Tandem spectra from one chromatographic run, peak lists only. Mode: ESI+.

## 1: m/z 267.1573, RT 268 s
High (over 25%) at m/z 111.083, 125.089, 150.092, 151.099, 181.126, 189.097, 207.128, 221.145, 233.155, 248.083, 249.118, 249.139, 249.154, 249.192, 250.193, 250.990, 251.140, 251.202, 257.073, 263.891.
Mid (5 to 25%) at m/z 88.941, 175.177.

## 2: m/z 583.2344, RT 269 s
High (over 25%) at m/z 523.217, 583.229.
Mid (5 to 25%) at m/z 95.053, 201.065, 233.092, 267.160, 283.137, 289.126, 301.099, 338.043, 353.199, 365.130, 403.180, 463.123, 463.183, 464.201, 525.176, 525.243, 567.240, 581.191, 581.293.
Low (up to 5%) at m/z 157.106.

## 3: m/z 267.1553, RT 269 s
High (over 25%) at m/z 250.191, 267.155.
Mid (5 to 25%) at m/z 85.992, 149.128, 178.997, 183.140, 203.136, 203.174, 225.073, 249.150, 249.184, 249.237, 250.147, 261.100.

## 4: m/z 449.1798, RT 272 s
High (over 25%) at m/z 447.234, 449.184.
Mid (5 to 25%) at m/z 93.075, 97.084, 125.096, 132.061, 148.010, 161.029, 205.069, 227.086, 229.045, 246.135, 260.166, 289.185, 333.101, 361.231, 377.042, 389.179, 415.302, 419.221, 429.241, 447.175.

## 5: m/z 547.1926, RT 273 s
High (over 25%) at m/z 337.105.
Mid (5 to 25%) at m/z 227.114, 233.060, 338.112, 545.296.
Low (up to 5%) at m/z 133.088, 293.186, 309.095, 389.188.

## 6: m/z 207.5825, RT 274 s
High (over 25%) at m/z 95.087, 133.103, 161.139, 165.130, 171.129, 189.101, 189.130, 191.145.
Mid (5 to 25%) at m/z 105.052.

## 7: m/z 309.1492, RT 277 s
High (over 25%) at m/z 309.149.
Mid (5 to 25%) at m/z 81.065, 95.088, 117.070, 146.068, 155.108, 159.083, 161.057, 166.968, 170.121, 185.107, 191.101, 203.090, 213.053, 227.028, 253.093, 257.083, 273.191, 275.195, 293.109, 293.201, 307.167.

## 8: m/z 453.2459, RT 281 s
High (over 25%) at m/z 95.088, 107.084, 171.095, 209.102, 233.079, 234.087, 355.196, 383.128, 433.259, 437.231, 451.231, 451.268.
Mid (5 to 25%) at m/z 99.046, 203.105, 223.123, 227.137, 233.041, 245.076, 291.203, 333.187, 335.096, 401.202.

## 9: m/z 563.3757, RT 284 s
High (over 25%) at m/z 111.072, 149.056, 171.095, 183.096, 227.126, 261.114, 322.189, 323.175, 323.219, 326.183, 337.086, 382.197, 423.272, 425.270, 483.378, 525.329, 526.274, 545.297, 560.306, 561.236, 561.281, 561.336.

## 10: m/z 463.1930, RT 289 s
High (over 25%) at m/z 463.191.
Mid (5 to 25%) at m/z 243.080, 341.136, 461.220, 461.253, 461.292.
Low (up to 5%) at m/z 97.065, 173.097, 189.114, 194.019, 202.997, 215.106, 231.170, 247.091, 269.147, 277.201, 322.128, 405.212, 427.234, 443.281, 447.327, 461.190.

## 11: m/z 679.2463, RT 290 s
High (over 25%) at m/z 337.104, 365.136.
Mid (5 to 25%) at m/z 335.178, 335.224, 337.237, 338.102, 366.137, 367.101.
Low (up to 5%) at m/z 269.128, 317.157.

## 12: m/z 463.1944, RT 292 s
High (over 25%) at m/z 463.194.
Mid (5 to 25%) at m/z 151.077, 166.099, 183.068, 191.080, 193.089, 209.154, 228.092, 243.085, 251.168, 277.144, 315.135, 327.151, 341.211, 343.180, 349.188, 417.235, 428.255, 445.222, 445.275, 448.287, 461.252.

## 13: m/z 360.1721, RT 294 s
High (over 25%) at m/z 163.076.
Mid (5 to 25%) at m/z 115.064, 123.079, 141.064, 163.043, 164.048, 164.078, 169.117, 173.117, 181.972, 199.850, 211.087, 213.104, 215.024, 294.196, 295.185, 305.234, 323.196, 343.183, 343.214, 353.177, 358.229.

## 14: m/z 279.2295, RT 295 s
High (over 25%) at m/z 95.086, 261.195, 261.220, 279.227.
Mid (5 to 25%) at m/z 91.054, 107.085, 123.113, 127.092, 127.107, 135.120, 137.135, 147.044, 153.134, 159.110, 167.118, 174.129, 189.117, 201.168, 233.225, 234.225, 243.137, 246.205.

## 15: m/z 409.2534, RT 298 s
High (over 25%) at m/z 409.252.
Mid (5 to 25%) at m/z 101.019, 143.110, 155.103, 163.074, 167.072, 173.094, 195.093, 209.069, 219.147, 357.247, 377.268, 402.199, 407.210.
Low (up to 5%) at m/z 96.090, 221.119, 223.136, 249.142, 373.289, 385.144, 389.161, 407.183.

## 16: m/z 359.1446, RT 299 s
High (over 25%) at m/z 163.074, 359.144.
Mid (5 to 25%) at m/z 105.033, 125.096, 135.119, 153.088, 154.031, 157.125, 164.078, 165.084, 171.114, 179.068, 203.089, 223.034, 260.208, 261.101, 307.241, 327.101, 336.035, 341.194, 343.146, 343.254.

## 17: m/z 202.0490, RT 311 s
High (over 25%) at m/z 202.045.
Mid (5 to 25%) at m/z 166.014, 177.895, 200.190.

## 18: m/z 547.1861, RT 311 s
High (over 25%) at m/z 337.104, 338.110.
Mid (5 to 25%) at m/z 111.081, 183.107, 227.130, 233.076, 261.111, 267.157, 279.200, 305.168, 335.225, 343.150, 350.087, 359.251, 481.248, 544.240, 545.350.
Low (up to 5%) at m/z 311.124, 335.155, 393.207, 473.189, 511.318.

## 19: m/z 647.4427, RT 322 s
High (over 25%) at m/z 335.217, 337.103.
Mid (5 to 25%) at m/z 149.057, 331.190, 333.204, 334.209, 336.217, 337.048, 338.106.
Low (up to 5%) at m/z 315.123, 337.224, 365.136, 645.342, 645.378.

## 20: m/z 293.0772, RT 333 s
High (over 25%) at m/z 293.078.
Mid (5 to 25%) at m/z 99.081, 105.032, 123.122, 161.095, 169.107, 193.125, 211.053, 217.208, 249.212, 253.156, 259.216, 271.989, 291.176.
Low (up to 5%) at m/z 109.078, 126.974, 149.056, 215.027, 240.754, 273.170, 277.187, 277.212.

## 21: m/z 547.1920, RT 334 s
High (over 25%) at m/z 337.104.
Mid (5 to 25%) at m/z 233.068, 338.104, 545.280, 545.305, 545.348.
Low (up to 5%) at m/z 233.030.

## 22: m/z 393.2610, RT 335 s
High (over 25%) at m/z 391.237, 393.259.
Mid (5 to 25%) at m/z 150.049, 165.059, 166.059, 173.132, 177.087, 189.163, 191.063, 195.109, 197.094, 207.122, 247.067, 255.087, 293.160, 303.220, 307.141, 311.198, 313.184, 375.234, 377.234, 385.067.

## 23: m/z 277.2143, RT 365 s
High (over 25%) at m/z 94.077, 95.092, 97.101, 105.072, 119.089, 121.103, 133.097, 135.114, 149.130, 151.142, 159.116, 160.105, 163.115, 163.152, 165.098, 179.101, 179.141, 191.108, 197.018, 199.141, 221.106, 235.147.

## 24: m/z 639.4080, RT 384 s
High (over 25%) at m/z 639.404.
Mid (5 to 25%) at m/z 341.199.
Low (up to 5%) at m/z 133.084, 153.124, 177.115, 193.125, 200.099, 279.232, 280.236, 319.165, 319.223, 337.079, 337.108, 341.163, 341.265, 343.205, 365.133, 419.232, 427.233, 553.298, 637.338, 637.443.

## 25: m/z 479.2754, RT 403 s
High (over 25%) at m/z 191.011, 219.004, 349.141, 405.204, 479.274.
Mid (5 to 25%) at m/z 137.001, 173.004, 193.061, 200.992, 220.007, 237.014, 249.127, 275.063, 283.176, 293.080, 350.139, 406.207, 423.210, 424.233, 465.373.
Low (up to 5%) at m/z 192.019, 297.109.

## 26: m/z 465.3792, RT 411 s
High (over 25%) at m/z 89.062, 133.086, 177.111, 271.259, 283.172.
Mid (5 to 25%) at m/z 89.030, 97.103, 111.119, 127.151, 143.094, 183.211, 195.120, 221.138, 227.237, 249.104, 272.266, 284.180, 315.275, 421.315, 422.324, 449.318, 463.225.

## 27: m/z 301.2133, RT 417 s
High (over 25%) at m/z 301.210.
Mid (5 to 25%) at m/z 81.051, 97.094, 145.079, 181.154, 191.047, 212.014, 261.219, 263.181, 263.215, 271.220, 281.128.
Low (up to 5%) at m/z 183.808, 241.222.

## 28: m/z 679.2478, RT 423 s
High (over 25%) at m/z 337.102, 365.133, 677.467.
Mid (5 to 25%) at m/z 338.106, 366.137.

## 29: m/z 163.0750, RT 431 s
High (over 25%) at m/z 95.048, 163.072.
Mid (5 to 25%) at m/z 105.032.

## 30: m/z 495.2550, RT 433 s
High (over 25%) at m/z 493.326, 495.252.
Mid (5 to 25%) at m/z 109.061, 168.146, 383.124, 439.180, 479.392, 493.278.
Low (up to 5%) at m/z 81.073, 127.075, 133.086, 149.055, 151.111, 172.066, 193.081, 221.142, 253.842, 279.228, 382.824, 395.369, 451.348, 479.315.

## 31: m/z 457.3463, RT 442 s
High (over 25%) at m/z 457.348.
Low (up to 5%) at m/z 127.111, 140.072, 165.088, 165.112, 180.092, 214.098, 220.150, 229.105, 273.181, 279.100, 294.217, 337.257, 347.339, 352.217, 383.200, 397.278, 419.361, 437.361, 440.326, 455.337, 455.369.

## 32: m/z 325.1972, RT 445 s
High (over 25%) at m/z 325.193.
Low (up to 5%) at m/z 121.949, 127.103, 173.135, 179.135, 186.207, 225.212, 246.229, 253.054, 256.079, 290.184, 303.136.

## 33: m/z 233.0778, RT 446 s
High (over 25%) at m/z 233.077.
Mid (5 to 25%) at m/z 232.091, 233.044.
Low (up to 5%) at m/z 232.907, 233.182, 233.215, 233.259, 233.297.

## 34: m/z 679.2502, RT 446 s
High (over 25%) at m/z 337.104, 365.137, 366.139.
Mid (5 to 25%) at m/z 101.073, 161.100, 182.061, 245.231, 250.102, 252.134, 262.966, 295.063, 318.213, 335.211, 337.052, 338.112, 348.371, 415.247, 477.247, 496.427, 677.438, 677.458, 677.748.

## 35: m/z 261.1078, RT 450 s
High (over 25%) at m/z 261.108.
Mid (5 to 25%) at m/z 207.139.
Low (up to 5%) at m/z 166.814, 241.187, 245.183.

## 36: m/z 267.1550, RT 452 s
High (over 25%) at m/z 267.153.
Mid (5 to 25%) at m/z 85.109, 123.113, 153.130, 175.980.
Low (up to 5%) at m/z 176.798.

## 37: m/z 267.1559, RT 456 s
High (over 25%) at m/z 267.155.
Mid (5 to 25%) at m/z 131.091, 167.034, 207.142, 223.055, 265.221.
Low (up to 5%) at m/z 157.106.

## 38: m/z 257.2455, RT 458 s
High (over 25%) at m/z 257.244.
Mid (5 to 25%) at m/z 103.051, 117.091.
Low (up to 5%) at m/z 85.089, 89.045, 95.083, 102.068, 103.074, 111.119, 127.845, 153.129, 159.137, 163.063, 164.082, 188.172, 196.179, 201.191, 219.205, 234.786, 237.218, 241.151, 255.228.

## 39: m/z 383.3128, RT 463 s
High (over 25%) at m/z 381.299, 383.311.
Mid (5 to 25%) at m/z 85.098, 95.089, 97.062, 125.055, 125.133, 172.992, 198.138, 212.189, 224.246, 239.239, 247.161, 299.131, 321.300, 338.342, 339.336, 359.189, 364.273, 367.319, 381.250, 381.361.

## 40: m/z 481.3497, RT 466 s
High (over 25%) at m/z 481.356.
Mid (5 to 25%) at m/z 121.090, 152.963, 155.115, 171.100, 180.985, 191.101, 225.125, 227.057, 239.242, 267.163, 289.141, 303.298, 325.278, 353.310, 367.244, 409.306, 423.385, 441.274, 463.371, 479.288, 479.326.

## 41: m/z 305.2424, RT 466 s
High (over 25%) at m/z 305.241.
Mid (5 to 25%) at m/z 183.101, 229.148, 247.156, 303.162.
Low (up to 5%) at m/z 89.025, 174.966, 248.862, 303.218.

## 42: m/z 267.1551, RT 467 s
High (over 25%) at m/z 265.253, 267.154.
Mid (5 to 25%) at m/z 95.090, 152.146, 167.095, 248.249, 249.143.
Low (up to 5%) at m/z 110.869, 234.765.

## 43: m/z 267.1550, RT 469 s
High (over 25%) at m/z 267.155.
Mid (5 to 25%) at m/z 99.040, 113.098, 135.120, 189.954, 248.213, 249.153, 265.146, 265.250.
Low (up to 5%) at m/z 115.114, 149.129, 192.771, 215.822, 259.850.

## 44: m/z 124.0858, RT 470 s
High (over 25%) at m/z 84.012, 115.948.

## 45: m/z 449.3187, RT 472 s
High (over 25%) at m/z 122.101, 133.830, 167.102, 175.120, 211.036, 276.207, 279.218, 303.234, 319.243, 320.786, 413.341, 414.322, 430.301, 433.384, 442.298, 447.231, 447.321.
Mid (5 to 25%) at m/z 429.516.

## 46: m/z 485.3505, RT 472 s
High (over 25%) at m/z 465.343, 483.336, 485.351.
Mid (5 to 25%) at m/z 111.023, 149.060, 151.117, 173.128, 183.104, 209.114, 219.175, 233.076, 235.236, 254.197, 299.197, 329.330, 371.153, 376.135, 415.215, 425.343, 464.365, 467.379, 483.390.

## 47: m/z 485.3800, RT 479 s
High (over 25%) at m/z 485.383.
Mid (5 to 25%) at m/z 175.083, 227.068, 482.419.
Low (up to 5%) at m/z 110.051, 171.024, 179.074, 194.122, 203.126, 232.169, 248.240, 258.209, 327.302, 354.247, 356.213, 373.243, 433.445, 443.251, 465.359, 470.344, 483.250, 483.328.

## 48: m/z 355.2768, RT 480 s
High (over 25%) at m/z 95.018, 129.099, 191.179, 195.209, 205.190, 241.257, 257.227, 262.212, 279.228, 282.257, 293.249, 310.302, 313.299, 331.299, 333.300, 353.303.
Mid (5 to 25%) at m/z 119.081, 153.116, 168.156.

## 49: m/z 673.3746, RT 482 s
High (over 25%) at m/z 262.189, 407.199, 617.306.
Mid (5 to 25%) at m/z 119.085, 123.085, 175.105, 189.072, 201.162, 209.141, 210.061, 217.127, 245.183, 277.073, 377.225, 407.143, 408.213, 426.359, 443.335, 499.240, 669.987, 670.954, 671.458.

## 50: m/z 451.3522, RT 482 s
High (over 25%) at m/z 177.165, 451.348.
Mid (5 to 25%) at m/z 95.086, 109.100, 121.104, 147.080, 151.102, 175.120, 187.149, 189.160, 191.175, 201.171, 205.193, 229.168, 261.180, 262.217, 313.216, 391.293, 392.335, 409.332, 449.283, 449.323.

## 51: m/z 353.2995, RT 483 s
High (over 25%) at m/z 137.129, 183.130, 222.049, 245.199, 251.280, 280.234, 311.118, 313.280, 331.140, 331.287, 337.297, 351.103, 351.168, 351.287.
Mid (5 to 25%) at m/z 297.003, 340.847.

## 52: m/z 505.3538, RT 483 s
High (over 25%) at m/z 505.357.
Mid (5 to 25%) at m/z 99.047, 110.109, 167.101, 211.137, 217.120, 238.208, 263.032, 267.181, 312.285, 319.221, 335.261, 339.296, 383.384, 461.302, 462.341, 462.367, 465.355, 480.337, 487.333, 502.379, 503.425.

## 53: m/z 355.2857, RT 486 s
High (over 25%) at m/z 331.305, 355.282.
Mid (5 to 25%) at m/z 96.097, 101.032, 131.084, 222.051, 245.224, 251.278, 272.249, 279.235, 288.271, 297.219, 300.264, 313.286, 317.302, 332.297, 335.278, 336.327, 338.342, 349.278, 350.307, 353.289.

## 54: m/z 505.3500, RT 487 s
High (over 25%) at m/z 505.344.
Mid (5 to 25%) at m/z 463.391, 481.358, 503.322.
Low (up to 5%) at m/z 111.081, 135.117, 139.074, 173.048, 249.093, 265.134, 282.280, 301.162, 309.294, 343.151, 347.192, 379.309, 463.313, 463.351, 464.318, 487.497, 502.326, 503.371.

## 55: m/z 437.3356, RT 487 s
High (over 25%) at m/z 437.338.
Mid (5 to 25%) at m/z 139.085, 156.133, 189.114, 189.172, 203.126, 207.088, 227.125, 229.803, 231.137, 236.014, 237.164, 249.169, 269.216, 349.298, 359.363, 364.285, 395.253, 420.362, 434.322, 435.306, 435.349.

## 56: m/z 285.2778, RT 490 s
High (over 25%) at m/z 285.275.
Mid (5 to 25%) at m/z 85.103, 89.047, 97.065, 103.077, 153.107, 165.089, 175.107, 177.947, 201.181, 215.171, 227.187, 229.210, 243.135.
Low (up to 5%) at m/z 161.197, 193.044.

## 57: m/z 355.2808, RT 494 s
High (over 25%) at m/z 167.160, 178.965, 285.244, 331.299, 332.301, 335.205, 353.191, 353.343.
Mid (5 to 25%) at m/z 222.069, 294.280, 325.162.

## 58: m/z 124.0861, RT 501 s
High (over 25%) at m/z 124.087.
Mid (5 to 25%) at m/z 123.074, 124.044.

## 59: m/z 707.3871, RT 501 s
High (over 25%) at m/z 99.085, 101.096, 109.101, 117.091, 121.096, 173.112, 175.136, 233.127, 233.182, 291.221, 365.138, 367.263, 407.330, 705.406.
Mid (5 to 25%) at m/z 115.032, 116.082, 166.123, 183.102, 323.188, 425.294, 524.400, 579.453.

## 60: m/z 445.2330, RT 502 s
High (over 25%) at m/z 97.068, 97.105, 137.128, 167.073, 167.113, 175.112, 179.065, 188.113, 205.122, 207.105, 233.086, 233.161, 250.124, 275.270, 288.109, 307.206, 407.488, 443.328.
Mid (5 to 25%) at m/z 193.189, 282.207, 425.329, 427.362.

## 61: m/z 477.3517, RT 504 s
High (over 25%) at m/z 477.352.
Mid (5 to 25%) at m/z 143.105, 159.082, 180.150, 198.190, 203.134, 205.133, 207.111, 209.112, 260.013, 303.306, 353.302, 415.356, 418.254, 421.335, 437.336, 457.301, 458.808, 474.324, 475.372.
Low (up to 5%) at m/z 334.745, 339.155.

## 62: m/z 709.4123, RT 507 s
High (over 25%) at m/z 707.393, 709.413.
Mid (5 to 25%) at m/z 365.143, 653.368, 707.513.
Low (up to 5%) at m/z 117.092, 232.160, 579.280, 595.265, 633.323, 651.268, 651.347, 652.318, 653.321, 654.346.

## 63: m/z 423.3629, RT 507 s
High (over 25%) at m/z 95.086, 157.098, 163.135, 165.099, 167.137, 180.990, 189.152, 195.067, 201.173, 205.175, 217.164, 230.201, 239.180, 263.243, 272.187, 293.108, 313.244, 327.280, 328.264, 339.252, 380.292, 421.280.

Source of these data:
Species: Homo sapiens
Acquired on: maXis
Material: skin swab
Extract: 80% methanol
Clinical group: deceased
Method: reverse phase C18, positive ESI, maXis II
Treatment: decomposition of donor body outdoors
Dataset: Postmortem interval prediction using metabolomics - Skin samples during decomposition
